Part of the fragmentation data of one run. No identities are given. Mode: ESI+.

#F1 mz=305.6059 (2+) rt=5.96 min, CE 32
# mz Int.
84.045 100.0
84.081 45.5
86.096 80.9
132.102 16.6
160.096 11.5
168.054 12.0
218.867 28.5
220.883 17.9
262.084 13.8
284.069 19.2
288.143 13.6
294.055 18.9
312.064 55.2
351.035 12.8

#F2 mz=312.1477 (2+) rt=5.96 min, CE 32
# mz Int.
84.044 21.2
84.081 16.5
86.097 26.1
129.103 5.8
132.103 6.4
245.176 13.6
258.126 6.6
281.055 7.3
281.131 14.7
281.625 15.0
290.135 100.0
290.637 44.5
299.062 38.5
312.150 15.2

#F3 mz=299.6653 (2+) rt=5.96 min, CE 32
# mz Int.
73.047 16.7
84.044 48.6
86.096 18.8
110.071 25.7
130.050 22.1
159.093 17.4
265.021 26.7
281.051 100.0
282.053 29.9
283.039 53.0
285.024 32.1
290.659 20.4
302.063 35.3
434.242 17.2

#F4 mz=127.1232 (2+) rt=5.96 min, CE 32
# mz Int.
57.044 4.2
71.048 4.9
80.992 4.1
81.069 5.3
82.065 49.5
84.081 22.7
95.008 11.3
96.007 3.8
99.003 12.7
100.076 7.9
109.028 6.1
111.022 3.9
113.019 100.0
127.121 4.3

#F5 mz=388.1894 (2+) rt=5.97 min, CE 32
# mz Int.
84.044 12.3
84.080 22.4
110.071 12.0
129.102 16.2
130.065 19.6
159.092 14.8
275.101 10.5
276.166 18.6
295.673 20.1
308.683 12.3
358.131 16.6
366.195 100.0
366.696 33.0
404.261 21.3

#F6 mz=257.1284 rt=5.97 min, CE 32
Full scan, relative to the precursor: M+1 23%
# mz Int.
84.960 8.9
110.072 5.0
120.068 6.1
166.075 5.2
182.909 4.2
198.905 6.1
200.918 5.2
211.125 4.3
214.936 3.7
216.915 6.5
224.920 12.0
242.930 43.7
243.017 5.5
257.130 100.0

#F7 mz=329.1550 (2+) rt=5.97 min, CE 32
# mz Int.
84.045 52.6
84.081 29.7
86.097 100.0
132.103 28.8
169.062 15.8
169.097 16.3
291.132 18.8
297.607 20.9
298.116 19.7
306.611 75.9
311.114 36.9
312.064 28.7
313.068 35.6
320.134 28.1

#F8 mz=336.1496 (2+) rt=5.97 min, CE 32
# mz Int.
84.045 7.3
84.081 6.1
86.096 20.2
232.575 4.5
289.118 5.9
290.045 5.9
298.124 45.2
298.624 15.0
308.054 4.4
311.132 8.4
320.137 100.0
320.638 27.4
354.061 3.7
482.153 5.6

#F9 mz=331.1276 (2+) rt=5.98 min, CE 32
# mz Int.
84.045 57.7
84.081 58.0
110.072 50.2
147.081 54.6
312.181 100.0
322.690 58.7
331.127 70.8
595.236 49.5

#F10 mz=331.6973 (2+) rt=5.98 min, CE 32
# mz Int.
73.784 30.2
84.081 48.9
110.072 43.7
167.211 28.0
175.119 37.5
215.573 36.7
245.172 34.4
302.806 40.7
312.180 31.4
322.693 47.3
331.695 100.0

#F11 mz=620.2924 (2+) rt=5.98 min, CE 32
# mz Int.
86.096 71.2
110.071 95.4
129.101 29.6
130.066 48.7
136.075 43.1
170.060 48.5
185.165 40.0
201.123 70.5
420.310 27.4
465.332 100.0
605.906 28.5
606.252 25.0
750.703 23.3
751.031 36.3

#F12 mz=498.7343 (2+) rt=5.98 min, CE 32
# mz Int.
72.081 6.0
84.045 4.3
86.097 3.7
110.072 6.3
136.076 6.0
187.108 10.0
201.123 3.1
215.103 6.4
229.121 2.7
434.215 8.1
434.716 3.2
441.222 5.0
498.735 100.0
974.485 5.3

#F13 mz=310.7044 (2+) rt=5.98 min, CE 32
# mz Int.
84.081 50.9
110.072 11.5
130.087 9.2
257.194 27.1
257.695 9.2
265.191 18.7
278.697 10.5
279.189 41.6
279.690 12.4
287.702 10.6
288.195 15.8
288.704 12.3
310.705 100.0
336.254 27.3

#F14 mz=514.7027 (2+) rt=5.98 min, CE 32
# mz Int.
72.081 97.2
84.044 30.6
86.096 34.7
110.072 33.5
187.108 73.6
187.145 49.0
215.102 23.5
376.653 38.3
441.175 40.3
462.697 45.0
505.698 40.7
506.194 22.7
514.704 100.0
614.978 31.5

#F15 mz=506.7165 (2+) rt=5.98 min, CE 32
# mz Int.
72.081 15.5
84.044 11.0
86.096 12.2
110.072 36.9
290.144 32.0
311.156 18.9
347.658 37.2
348.159 10.6
368.669 39.7
369.169 11.1
442.194 16.4
497.715 17.7
498.206 19.4
506.718 100.0

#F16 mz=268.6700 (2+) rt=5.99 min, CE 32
# mz Int.
58.065 5.7
84.081 18.1
112.112 11.5
159.596 5.8
172.094 7.7
194.616 11.9
201.623 7.2
209.657 6.9
218.172 7.6
250.659 100.0
251.159 25.5
259.663 54.3
260.165 10.8
260.713 5.7

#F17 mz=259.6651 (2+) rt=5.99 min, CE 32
# mz Int.
58.065 21.0
84.044 24.3
84.081 38.8
112.112 23.0
127.051 18.6
183.913 28.6
185.928 17.3
194.616 20.1
203.939 19.0
213.960 21.8
227.939 21.1
250.655 100.0
251.161 25.9
251.703 46.8

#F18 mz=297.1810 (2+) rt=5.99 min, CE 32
# mz Int.
73.047 3.0
84.044 1.6
84.960 1.7
130.050 2.2
191.628 2.3
225.043 1.8
265.018 5.2
266.991 3.8
273.669 2.6
281.051 19.7
283.030 18.3
285.044 1.8
299.062 100.0
300.063 6.0

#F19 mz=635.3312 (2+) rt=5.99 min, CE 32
# mz Int.
101.071 51.0
110.071 100.0
126.055 59.1
129.102 37.5
132.101 26.0
138.055 48.7
144.065 44.1
186.076 45.5
201.124 82.1
204.087 41.2
229.119 20.7
691.719 19.3
692.029 18.5
759.724 19.7

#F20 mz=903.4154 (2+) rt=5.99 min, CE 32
# mz Int.
129.102 3.7
201.123 14.0
253.093 6.4
674.824 7.0
675.325 3.8
710.274 3.3
812.875 2.6
894.409 3.5
894.898 7.1
895.394 4.3
903.411 100.0
1096.555 4.5
1097.550 2.4
1211.585 3.4

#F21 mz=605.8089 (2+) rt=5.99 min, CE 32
# mz Int.
84.045 35.9
84.081 29.3
86.097 63.1
101.071 14.7
110.072 97.0
129.102 30.3
136.076 25.6
199.180 20.1
201.123 16.9
237.127 12.9
597.297 18.0
605.814 100.0
731.333 18.7
731.662 16.4

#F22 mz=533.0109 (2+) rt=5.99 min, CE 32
# mz Int.
84.044 32.5
84.081 29.2
86.096 100.0
101.071 23.8
102.055 23.0
129.102 56.2
185.165 73.3
203.102 17.2
213.159 25.2
231.098 22.0
609.317 21.2
633.654 37.5
633.986 58.7
634.319 35.7

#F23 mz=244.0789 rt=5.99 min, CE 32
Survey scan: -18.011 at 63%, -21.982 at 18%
# mz Int.
113.937 7.7
183.911 8.7
185.911 9.4
244.077 100.0

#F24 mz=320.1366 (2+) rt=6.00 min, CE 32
# mz Int.
70.065 56.0
84.081 55.7
86.096 56.3
110.072 31.8
110.383 25.2
133.032 24.5
188.071 36.1
297.169 46.4
298.126 100.0
351.812 26.8
462.257 24.7

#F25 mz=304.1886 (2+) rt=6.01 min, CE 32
# mz Int.
84.044 56.7
84.081 6.9
130.050 100.0
147.077 12.5
272.673 8.5
286.673 9.3
332.218 7.9
350.234 9.9
415.295 35.0
416.291 10.0
433.305 30.1
434.308 6.4
460.315 6.5
478.326 6.5

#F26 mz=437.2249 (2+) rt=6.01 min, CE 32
# mz Int.
70.065 100.0
84.045 25.5
101.071 10.3
110.072 47.0
120.081 50.5
136.076 11.5
145.061 11.8
185.092 12.1
235.119 9.3
336.674 14.2
393.217 38.6
415.230 23.4
478.250 9.7
526.777 13.2

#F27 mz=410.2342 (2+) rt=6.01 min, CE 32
# mz Int.
84.044 4.0
84.081 42.5
110.072 14.4
129.102 27.2
130.086 8.5
147.113 6.1
195.086 6.5
401.229 10.5
401.725 5.1
410.235 100.0
442.271 8.3
460.282 14.7
469.248 3.9
545.295 4.6

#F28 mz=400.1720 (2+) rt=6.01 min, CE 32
# mz Int.
69.070 7.2
70.065 11.1
86.096 100.0
110.071 40.8
120.081 4.0
159.092 7.2
188.070 4.7
253.094 15.0
257.139 4.3
285.136 5.6
349.122 5.3
457.178 4.6
482.164 5.1
686.236 8.0

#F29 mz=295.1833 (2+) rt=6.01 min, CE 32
# mz Int.
84.044 58.2
120.081 18.8
130.050 100.0
154.060 20.8
166.087 16.3
193.072 44.9
236.879 22.3
250.895 19.3
251.024 33.8
253.003 19.7
268.998 31.7
281.071 37.7
415.294 60.8
416.299 18.1

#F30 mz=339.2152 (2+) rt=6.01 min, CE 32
# mz Int.
84.081 53.3
84.959 15.2
110.071 18.8
130.086 11.4
144.993 11.9
256.187 13.7
257.193 26.2
265.191 29.8
279.189 81.1
279.690 22.2
287.702 18.1
330.206 16.2
336.250 22.5
339.218 100.0

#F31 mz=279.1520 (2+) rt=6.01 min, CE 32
# mz Int.
60.045 49.0
84.960 96.9
106.050 31.8
110.071 13.3
149.023 16.7
214.100 19.2
221.110 10.0
261.141 14.6
270.147 100.0
270.648 34.9
279.150 14.7
297.051 35.1
406.249 10.2
434.248 17.3

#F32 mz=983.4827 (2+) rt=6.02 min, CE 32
# mz Int.
157.097 2.5
185.092 2.5
224.103 3.0
235.119 3.8
311.136 2.3
319.140 5.0
329.145 2.6
817.429 3.3
871.437 2.3
892.938 3.3
974.466 2.3
974.962 2.5
983.471 100.0
1051.546 6.5

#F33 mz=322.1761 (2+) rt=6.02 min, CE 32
# mz Int.
70.065 13.6
110.072 97.0
156.077 98.0
194.077 13.2
218.867 12.8
275.126 100.0
293.137 26.1
297.185 20.7
304.163 24.7
308.021 12.5
313.172 30.6
315.196 46.7
322.179 35.7
333.206 14.2

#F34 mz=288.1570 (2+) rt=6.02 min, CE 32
# mz Int.
60.045 27.0
84.081 7.6
86.096 8.8
106.049 19.3
110.072 11.6
214.102 18.9
221.109 7.5
235.109 9.3
257.196 12.7
270.147 100.0
270.649 28.6
279.148 34.3
279.655 11.4
434.242 9.9

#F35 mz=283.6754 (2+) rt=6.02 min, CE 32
# mz Int.
60.045 15.3
84.081 24.6
89.059 14.4
106.049 26.5
110.072 19.8
155.119 21.9
239.076 13.8
265.664 77.1
266.164 18.4
269.025 51.5
274.669 100.0
275.171 22.6
301.063 85.8
415.298 21.4

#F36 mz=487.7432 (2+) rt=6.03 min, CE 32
# mz Int.
70.065 40.8
72.081 51.6
86.096 19.6
110.071 31.2
120.081 17.1
142.087 13.7
186.124 21.7
187.108 100.0
201.123 23.1
215.104 43.4
532.272 29.9
661.307 38.5
760.387 45.8
761.377 15.4

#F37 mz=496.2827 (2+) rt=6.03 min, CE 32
# mz Int.
70.065 34.1
72.081 100.0
84.044 21.7
84.081 24.6
86.096 46.0
110.071 67.9
120.081 23.0
129.102 27.6
201.124 29.3
496.286 19.9
636.316 40.2
636.814 16.4
693.828 53.0
694.327 27.4

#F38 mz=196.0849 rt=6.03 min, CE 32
# mz Int.
105.935 14.0
110.071 3.8
111.075 5.7
117.936 6.8
131.951 10.2
138.066 37.6
139.069 100.0
149.961 14.7

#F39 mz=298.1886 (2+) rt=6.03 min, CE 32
# mz Int.
84.081 49.7
84.960 9.6
257.176 7.0
280.178 24.4
280.678 10.8
281.050 15.7
282.052 20.7
284.032 17.7
289.183 72.3
289.685 24.1
298.185 6.6
300.062 100.0
301.059 16.0
430.271 7.3

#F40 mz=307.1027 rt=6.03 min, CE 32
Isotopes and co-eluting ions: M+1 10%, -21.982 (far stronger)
# mz Int.
77.969 1.6
116.992 1.5
144.003 0.9
149.069 3.2
152.059 0.5
158.019 6.5
160.035 4.9
215.039 0.7
216.048 30.2
263.108 0.6
289.180 0.7
307.103 100.0

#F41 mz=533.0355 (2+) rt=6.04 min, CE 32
# mz Int.
84.045 41.7
84.081 39.6
86.096 100.0
101.071 28.5
102.055 25.5
110.072 53.7
129.102 56.4
185.165 55.4
209.130 18.3
231.098 18.0
584.587 27.5
633.656 29.0
633.999 30.1
634.315 25.5

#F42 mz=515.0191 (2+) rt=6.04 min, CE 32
# mz Int.
72.080 23.0
84.044 34.4
84.081 30.9
86.097 45.2
101.071 21.7
110.072 86.3
129.102 20.5
187.144 100.0
461.488 24.2
461.732 22.3
496.308 22.5
614.981 32.6
615.319 46.8
615.650 33.5

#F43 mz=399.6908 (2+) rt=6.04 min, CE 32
# mz Int.
70.065 100.0
84.044 6.3
84.081 8.7
86.096 13.9
88.040 11.1
110.072 17.5
112.087 6.0
113.071 9.8
229.156 27.1
285.137 10.7
385.029 8.2
412.192 7.8
466.165 6.0
526.240 22.2

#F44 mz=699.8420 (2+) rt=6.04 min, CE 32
# mz Int.
101.070 24.5
110.071 87.7
129.102 34.4
187.144 48.9
209.129 18.4
607.287 30.5
607.623 19.2
613.285 21.1
628.637 26.8
628.971 16.1
699.850 100.0
767.354 16.1
878.390 27.1
942.462 17.7

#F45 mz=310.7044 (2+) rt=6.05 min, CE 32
# mz Int.
84.081 75.9
84.960 40.5
110.072 24.7
130.085 17.7
255.678 15.0
256.687 53.9
264.684 53.3
278.683 100.0
279.186 26.2
287.688 28.3
297.050 35.8
310.700 62.3
334.237 16.9
335.240 26.3

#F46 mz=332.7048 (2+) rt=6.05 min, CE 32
# mz Int.
70.065 12.1
84.081 31.0
110.071 25.4
156.077 33.2
157.018 11.1
173.132 12.4
218.867 14.8
301.084 56.6
302.759 13.3
314.691 13.5
315.196 21.9
319.096 100.0
323.702 16.1
332.703 15.8

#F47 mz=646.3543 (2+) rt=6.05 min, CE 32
# mz Int.
101.071 25.7
105.066 12.9
110.071 100.0
129.102 51.8
157.097 20.6
185.093 13.9
195.086 21.9
201.124 13.0
276.156 22.1
572.761 24.1
573.261 13.1
607.289 12.2
637.287 26.5
637.788 13.4

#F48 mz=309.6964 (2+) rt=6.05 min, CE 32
# mz Int.
84.081 47.2
110.071 13.6
130.086 10.6
156.077 8.1
255.178 8.3
256.186 28.8
256.687 8.6
264.184 24.8
264.685 8.0
278.181 52.1
278.683 18.1
287.187 17.8
309.697 100.0
334.238 23.5

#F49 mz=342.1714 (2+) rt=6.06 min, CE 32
# mz Int.
86.096 43.2
88.039 8.1
110.071 34.0
141.102 9.1
156.077 82.7
156.102 8.5
183.113 8.9
201.124 100.0
202.126 7.7
229.118 7.6
269.161 10.3
340.199 4.6
455.225 26.9
456.230 5.0

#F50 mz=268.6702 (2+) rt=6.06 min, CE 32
# mz Int.
55.054 3.8
67.054 6.4
84.081 21.9
203.621 4.0
250.659 50.2
251.160 10.1
259.665 100.0
260.166 26.5
268.669 5.8
371.231 7.6
372.221 5.1
390.227 5.2
483.282 4.9
501.292 5.1

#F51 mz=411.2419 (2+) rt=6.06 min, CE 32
# mz Int.
84.045 13.5
84.081 42.5
102.055 10.5
110.071 19.9
129.102 23.9
195.085 15.1
388.688 13.5
392.711 15.2
401.722 37.2
402.228 20.5
402.726 8.7
411.243 100.0
462.297 15.0
470.233 10.6

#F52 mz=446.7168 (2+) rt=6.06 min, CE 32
# mz Int.
86.096 78.4
88.039 21.9
110.071 100.0
195.086 19.0
196.094 54.7
201.124 24.8
210.091 40.3
238.602 22.7
247.131 17.3
267.114 45.2
309.659 27.7
381.168 77.9
381.672 29.3
446.713 94.9

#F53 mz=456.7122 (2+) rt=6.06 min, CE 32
# mz Int.
70.065 100.0
86.097 16.3
87.055 14.0
88.039 10.7
110.072 31.0
111.075 8.0
113.071 8.7
156.077 53.7
157.081 22.7
229.156 32.8
438.220 8.2
444.223 11.2
507.238 7.4
640.283 17.9

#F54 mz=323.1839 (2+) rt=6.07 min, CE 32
# mz Int.
81.069 17.4
110.072 85.1
136.076 24.0
156.077 55.4
190.872 20.4
208.886 25.6
218.868 40.9
275.124 23.8
305.173 100.0
305.675 37.3
308.926 17.5
314.177 91.1
314.681 19.4
323.184 22.7

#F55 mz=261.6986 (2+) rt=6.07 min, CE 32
# mz Int.
84.081 22.3
86.097 20.2
100.076 100.0
129.103 11.2
132.103 24.2
136.077 11.7
223.177 20.9
229.168 12.1
248.905 11.5
252.169 32.6
252.697 43.7
405.313 27.0
406.299 15.3
423.320 38.3

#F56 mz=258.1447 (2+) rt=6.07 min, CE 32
# mz Int.
70.065 27.3
84.960 26.1
85.029 66.5
104.107 100.0
149.581 25.2
175.118 40.1
182.916 26.4
183.909 30.4
199.097 61.6
206.935 24.8
227.454 27.0
229.926 35.6
243.935 54.0
249.136 32.4

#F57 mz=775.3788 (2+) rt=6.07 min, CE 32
# mz Int.
110.071 50.1
113.943 8.9
126.056 11.2
129.101 18.7
138.054 17.2
144.065 17.4
146.237 8.1
172.590 9.1
186.077 10.3
201.122 16.6
600.255 13.0
766.364 25.3
766.845 12.4
775.369 100.0

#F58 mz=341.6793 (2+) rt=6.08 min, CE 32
# mz Int.
86.096 40.0
88.039 10.6
110.071 33.2
141.102 9.7
156.077 82.6
156.102 7.7
158.093 7.3
183.113 9.2
186.087 8.0
201.123 100.0
229.118 8.0
269.161 10.9
454.242 18.0
455.234 6.4

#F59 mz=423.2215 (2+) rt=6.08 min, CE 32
# mz Int.
72.081 42.0
127.086 8.8
142.086 10.2
169.098 6.0
187.108 100.0
201.123 9.8
215.103 28.3
229.119 9.5
287.135 8.1
316.173 8.9
403.230 19.6
532.272 19.2
631.340 32.6
632.340 7.1

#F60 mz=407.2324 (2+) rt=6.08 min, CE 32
# mz Int.
70.065 100.0
86.096 17.1
87.055 37.7
88.039 11.1
115.050 10.6
132.077 46.9
203.103 81.8
226.081 19.4
239.151 21.2
243.109 30.9
389.714 22.1
390.209 23.8
472.289 27.8
571.356 51.8

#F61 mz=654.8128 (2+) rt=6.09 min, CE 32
# mz Int.
110.071 41.7
129.102 8.8
201.124 5.0
225.095 4.9
243.106 5.7
297.157 10.3
325.151 10.3
602.296 7.4
645.808 9.9
646.306 5.6
654.816 100.0
756.369 5.1
885.417 7.4
1066.518 7.5

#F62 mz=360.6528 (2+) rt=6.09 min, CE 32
# mz Int.
86.097 10.0
110.072 65.4
120.081 6.1
156.077 16.4
207.115 9.9
215.081 6.6
223.594 10.3
246.597 15.2
280.136 13.3
294.134 8.9
294.630 8.3
303.139 54.5
303.641 18.0
360.652 100.0

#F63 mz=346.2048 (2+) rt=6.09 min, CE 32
# mz Int.
84.081 100.0
110.071 64.3
143.083 49.4
156.077 84.0
171.075 58.7
187.109 52.3
213.099 46.3
215.103 81.9
219.136 62.0
328.193 70.2
328.690 65.2
337.201 90.1
341.190 54.6
346.202 50.2

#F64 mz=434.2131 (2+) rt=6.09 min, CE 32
# mz Int.
70.065 6.3
72.080 7.1
84.080 5.0
86.096 5.7
110.072 15.2
187.107 8.9
201.124 14.1
215.103 4.8
229.119 4.2
369.690 9.3
421.715 4.7
434.212 100.0
536.250 5.1
845.412 6.5

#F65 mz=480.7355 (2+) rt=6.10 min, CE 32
# mz Int.
72.081 36.0
127.087 8.3
142.086 10.9
169.097 6.0
187.108 100.0
188.111 5.4
215.103 36.7
239.151 6.7
373.688 6.0
532.273 29.8
533.275 5.2
647.299 20.5
746.369 21.8
747.369 6.5

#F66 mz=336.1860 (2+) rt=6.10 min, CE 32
# mz Int.
110.071 13.0
119.049 11.5
123.044 20.3
147.044 14.0
165.055 15.2
281.175 18.9
290.181 18.6
304.178 24.0
304.678 9.6
313.183 65.4
313.685 22.7
327.180 14.7
336.187 100.0
352.247 11.3

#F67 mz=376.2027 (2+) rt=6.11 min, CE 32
# mz Int.
60.045 13.5
84.081 12.7
101.071 13.8
120.081 45.4
129.102 17.6
147.113 21.7
162.092 13.6
196.147 11.9
207.113 100.0
235.107 13.4
258.146 16.0
376.201 14.0
500.272 15.5
517.302 21.0

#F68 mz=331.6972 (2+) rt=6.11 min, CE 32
# mz Int.
60.056 7.2
70.065 15.3
110.072 15.1
112.087 10.9
156.077 12.9
156.593 11.9
175.119 30.9
304.681 7.1
312.178 31.1
313.686 59.8
314.188 19.4
322.692 100.0
323.193 33.2
331.697 50.8

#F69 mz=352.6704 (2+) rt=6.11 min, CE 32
# mz Int.
70.066 9.2
86.096 18.6
110.071 81.9
120.080 17.7
156.077 65.0
201.124 36.0
229.120 9.8
302.820 9.9
334.150 9.2
335.070 11.5
343.161 16.6
352.671 100.0
414.197 8.6
682.346 10.8

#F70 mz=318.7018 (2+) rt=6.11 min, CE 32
# mz Int.
60.081 14.0
84.081 28.4
85.028 90.0
110.071 36.0
130.066 100.0
156.076 10.1
176.071 44.0
260.092 28.8
284.170 10.0
291.682 8.5
300.691 12.5
301.085 9.4
309.693 15.3
318.702 52.8

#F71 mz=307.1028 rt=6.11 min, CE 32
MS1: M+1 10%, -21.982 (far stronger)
# mz Int.
77.969 1.5
116.992 1.4
149.069 3.9
158.019 6.1
160.034 4.9
216.048 34.8
216.088 0.8
272.870 0.8
292.728 0.7
307.103 100.0

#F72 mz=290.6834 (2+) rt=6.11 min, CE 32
# mz Int.
74.060 15.4
85.029 16.2
86.060 13.2
88.040 14.9
102.055 13.5
120.066 27.3
120.082 12.2
132.066 100.0
218.869 24.9
236.167 16.1
245.151 17.8
262.039 24.7
262.989 9.5
415.292 23.6

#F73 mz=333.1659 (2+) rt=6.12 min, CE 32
# mz Int.
72.081 100.0
84.045 46.8
88.039 34.4
102.055 40.2
110.071 29.6
156.076 31.9
187.108 45.7
254.614 48.0
263.616 21.3
283.135 22.0
314.689 25.9
319.093 22.3
323.696 49.8
392.661 22.4

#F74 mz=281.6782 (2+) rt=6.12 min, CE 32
# mz Int.
73.047 5.4
74.060 7.1
110.071 6.9
120.066 12.0
156.078 5.6
213.098 6.4
236.166 7.6
253.880 8.7
265.020 8.9
267.000 7.0
284.029 6.2
299.061 100.0
300.063 28.6
415.299 19.9

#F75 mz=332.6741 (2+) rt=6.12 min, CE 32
# mz Int.
70.065 16.0
72.081 16.5
84.045 10.9
110.071 21.2
112.086 11.6
156.077 23.8
175.119 24.3
312.176 18.3
313.180 14.4
314.188 63.3
314.690 19.1
319.096 14.7
323.194 100.0
323.694 28.3

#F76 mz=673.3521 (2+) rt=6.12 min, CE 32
# mz Int.
129.102 41.3
130.050 7.7
131.082 17.9
147.077 8.7
186.124 12.1
214.119 5.6
234.109 10.9
242.113 15.9
490.262 6.2
636.352 5.4
642.354 5.7
651.357 100.0
651.859 53.9
673.352 29.9

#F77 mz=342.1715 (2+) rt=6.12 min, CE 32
# mz Int.
86.096 44.6
88.039 11.9
110.071 37.3
141.103 9.9
156.077 78.4
156.102 8.7
158.093 9.8
183.113 10.1
186.087 8.6
201.123 100.0
202.128 7.1
229.118 7.9
269.160 9.1
454.242 18.1

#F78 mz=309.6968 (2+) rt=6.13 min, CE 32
# mz Int.
65.327 26.5
84.081 84.1
105.509 27.8
110.071 81.6
136.075 41.8
139.706 29.0
154.220 27.6
190.876 32.4
208.882 37.1
218.870 61.7
262.896 34.5
278.178 42.8
309.695 100.0
334.239 33.2

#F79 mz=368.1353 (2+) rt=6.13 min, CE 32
# mz Int.
69.317 33.8
80.808 32.6
81.069 39.5
84.080 59.3
110.071 100.0
156.075 48.7
159.093 55.3
161.193 32.7
174.266 34.2
252.158 83.7
269.371 36.3
302.771 52.7
351.130 47.0
387.657 39.6

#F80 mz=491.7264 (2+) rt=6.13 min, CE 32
# mz Int.
70.065 2.6
72.081 5.7
110.072 3.1
187.108 12.2
215.103 5.5
239.151 2.7
403.232 2.2
427.206 7.6
434.212 4.9
447.310 3.3
451.178 2.3
491.726 100.0
532.272 8.3
960.472 3.8

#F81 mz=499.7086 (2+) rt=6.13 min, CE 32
# mz Int.
70.065 80.7
84.045 35.0
84.081 24.5
101.071 26.6
110.072 37.4
129.102 24.9
340.650 29.2
361.660 30.9
367.211 35.5
452.301 23.0
480.293 44.8
481.299 21.4
490.712 20.8
499.711 100.0

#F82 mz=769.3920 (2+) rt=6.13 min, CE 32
# mz Int.
110.072 5.5
129.102 8.4
157.097 5.3
185.092 3.9
195.087 3.0
204.134 6.7
224.103 3.5
235.119 6.4
333.166 3.1
389.250 4.4
623.364 9.3
657.334 10.4
657.834 4.0
769.387 100.0

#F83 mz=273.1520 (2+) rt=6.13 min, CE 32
# mz Int.
110.071 24.4
156.076 8.9
199.097 14.9
202.911 11.5
206.106 9.0
232.138 22.7
241.143 17.5
246.137 7.1
255.142 100.0
255.644 25.8
258.899 19.9
264.147 77.8
264.650 22.0
273.154 18.2

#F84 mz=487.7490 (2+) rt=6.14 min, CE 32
# mz Int.
86.096 100.0
106.050 14.8
201.124 6.4
219.134 10.4
254.124 7.7
271.151 4.9
322.143 5.2
364.687 8.3
378.686 6.6
571.295 5.0
643.280 43.2
644.283 9.5
756.365 30.1
757.368 9.3

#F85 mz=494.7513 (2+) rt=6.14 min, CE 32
# mz Int.
70.065 14.6
72.081 28.4
84.044 11.4
84.081 12.7
110.072 18.7
120.081 15.6
156.102 17.9
201.124 100.0
229.118 36.7
379.221 14.9
532.275 19.4
661.317 13.7
760.380 39.5
761.388 10.8

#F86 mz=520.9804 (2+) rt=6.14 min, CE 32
# mz Int.
72.081 23.7
84.045 51.4
84.081 42.0
86.097 59.2
101.071 30.3
110.072 100.0
129.102 55.4
136.075 16.3
187.144 83.0
188.149 19.4
541.943 15.3
542.274 18.0
621.982 33.4
622.326 21.5

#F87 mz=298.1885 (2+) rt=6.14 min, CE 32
# mz Int.
88.039 11.8
133.060 6.4
134.045 14.7
247.653 5.9
248.662 12.8
249.163 5.5
266.022 8.4
281.050 13.9
282.051 20.8
283.037 6.0
284.031 22.3
300.063 100.0
301.059 16.9
415.297 8.4

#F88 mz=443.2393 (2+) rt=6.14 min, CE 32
# mz Int.
72.081 80.7
84.045 35.2
84.081 30.8
86.096 60.5
102.055 27.7
110.072 100.0
112.112 14.5
129.102 33.4
185.166 15.3
227.140 50.9
421.714 14.8
443.233 91.7
536.250 33.3
536.752 17.3

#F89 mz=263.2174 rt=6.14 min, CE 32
# mz Int.
70.065 9.8
116.071 100.0
120.081 86.7

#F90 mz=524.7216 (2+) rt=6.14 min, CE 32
# mz Int.
84.044 44.3
84.081 37.0
86.096 61.3
101.071 18.7
110.071 98.1
116.071 55.0
120.081 44.5
129.102 45.1
136.076 14.3
156.076 12.5
185.164 13.1
187.144 11.9
263.140 100.0
481.190 13.8

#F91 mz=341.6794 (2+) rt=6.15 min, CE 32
# mz Int.
72.081 28.4
84.045 17.8
84.081 13.6
86.097 57.2
101.072 36.1
110.072 38.9
156.078 85.5
185.165 16.1
201.123 100.0
213.160 19.3
216.709 14.1
454.242 18.5
606.069 13.5
650.445 14.0

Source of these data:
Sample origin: Homo sapiens
Acquired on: Thermo Q Exactive HF-X Orbitrap
Material: seminal plasma
Clinical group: normal semen quality
Birth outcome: Live birth
This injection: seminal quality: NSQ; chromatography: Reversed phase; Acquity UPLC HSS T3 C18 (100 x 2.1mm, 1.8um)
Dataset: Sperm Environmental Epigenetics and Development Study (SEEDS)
